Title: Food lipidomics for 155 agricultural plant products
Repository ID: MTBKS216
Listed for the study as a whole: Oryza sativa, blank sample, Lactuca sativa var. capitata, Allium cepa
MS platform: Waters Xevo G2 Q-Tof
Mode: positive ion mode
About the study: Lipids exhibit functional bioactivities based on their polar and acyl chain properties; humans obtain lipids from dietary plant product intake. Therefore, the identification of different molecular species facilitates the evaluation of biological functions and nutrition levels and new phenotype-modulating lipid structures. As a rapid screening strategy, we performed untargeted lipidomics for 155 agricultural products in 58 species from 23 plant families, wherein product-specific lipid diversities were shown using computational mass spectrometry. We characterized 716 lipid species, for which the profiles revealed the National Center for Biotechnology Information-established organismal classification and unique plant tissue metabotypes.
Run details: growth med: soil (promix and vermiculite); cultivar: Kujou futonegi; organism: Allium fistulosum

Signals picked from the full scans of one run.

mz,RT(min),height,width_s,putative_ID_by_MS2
341.035,0.33,7.3e3,6,
267.018,0.33,6.9e3,7,
535.029,0.33,6.6e3,7,
359.027,0.33,4.3e3,6,
314.138,0.33,4.2e3,6,
517.033,0.33,3.5e3,7,
499.053,0.33,3.4e3,6,
413.036,0.33,3.2e3,6,
251.023,0.33,2.2e3,5,
179.019,0.33,1.8e3,6,
113.042,0.35,1.3e4,7,
131.053,0.35,8.9e3,7,
373.017,0.35,4.4e3,5,
163.025,0.35,4.2e3,9,
297.008,0.35,3.2e3,6,
161.009,0.35,2.7e3,11,
282.995,0.37,8.2e3,7,
299.024,0.37,3.0e3,6,
395.029,0.37,3.1e3,6,
145.015,0.38,6.2e3,9,
415.052,0.38,3.5e3,6,
323.025,0.38,7.4e3,7,
205.071,0.38,2.3e3,7,
176.987,0.38,1.7e3,5,
275.020,0.38,1.7e3,6,
397.042,0.39,3.9e3,7,
165.041,0.39,2.9e3,8,
192.980,0.39,2.6e3,6,
174.971,0.39,2.5e3,5,
122.993,0.39,1.8e3,9,
285.009,0.40,6.7e3,8,
331.087,0.40,1.9e3,6,
395.028,0.42,2.1e3,3,
147.030,0.42,2.1e3,12,
194.997,0.42,2.5e3,14,
235.028,0.43,6.0e3,11,
129.037,0.43,5.3e3,12,
287.003,0.44,1.7e3,3,
325.040,0.45,8.2e3,7,
316.983,0.49,2.5e3,10,
181.123,0.50,1.7e3,6,
193.122,0.53,3.8e3,6,
197.011,0.57,2.4e3,8,
357.012,0.58,1.7e3,5,
269.200,0.64,4.0e3,7,
267.186,0.65,2.1e3,7,
149.046,0.75,2.2e3,7,
167.056,0.75,1.8e3,7,
332.279,0.84,1.7e3,4,
314.268,0.97,5.7e3,7,
317.288,1.02,7.9e3,8,
316.283,1.07,3.7e4,8,
314.268,1.24,4.1e3,6,
316.284,1.26,1.1e4,7,
279.159,1.28,3.1e3,6,
149.023,1.28,9.9e3,6,
518.328,1.29,3.0e3,5,
314.263,1.29,1.8e3,2,
205.087,1.30,2.0e3,5,
518.323,1.31,2.7e3,7,
1032.580,1.32,1.8e3,6,
415.320,1.37,2.1e3,6,
316.284,1.46,3.4e3,5,
318.300,1.48,2.1e4,6,
409.272,1.49,1.9e3,6,
520.338,1.57,1.3e4,11,LPC 18:2; C26H50NO7P [M+H]+
478.292,1.62,5.5e3,4,
344.315,1.66,3.5e3,4,
332.316,1.67,2.2e3,4,
487.295,1.77,4.8e3,4,
488.293,1.78,1.7e3,2,
545.347,1.78,1.9e3,4,
504.322,1.79,1.2e4,4,
1013.301,1.86,4.0e3,5,
1013.554,1.86,2.9e3,4,
1013.050,1.87,5.1e3,3,
1012.803,1.88,3.7e3,4,
497.340,1.88,2.4e3,6,
1012.552,1.88,2.2e3,3,
496.338,1.90,8.0e3,5,
454.292,1.91,2.2e3,4,
522.356,1.91,2.3e3,5,
344.314,1.92,1.8e3,2,
346.330,1.95,9.8e3,4,
393.277,1.96,2.8e3,2,
375.265,1.98,2.7e3,2,
619.432,2.02,5.7e3,4,
618.424,2.02,6.3e3,4,
259.204,2.08,2.0e3,4,
358.335,2.10,1.7e3,3,
619.435,2.13,1.9e3,6,
566.380,2.15,1.7e5,4,
383.314,2.16,2.8e3,6,
566.303,2.18,2.0e3,2,
599.408,2.23,4.5e3,7,
617.418,2.23,3.1e3,7,
315.253,2.27,5.0e4,4,
241.180,2.27,5.1e3,4,
301.237,2.27,4.5e3,5,
593.274,2.32,2.7e3,3,
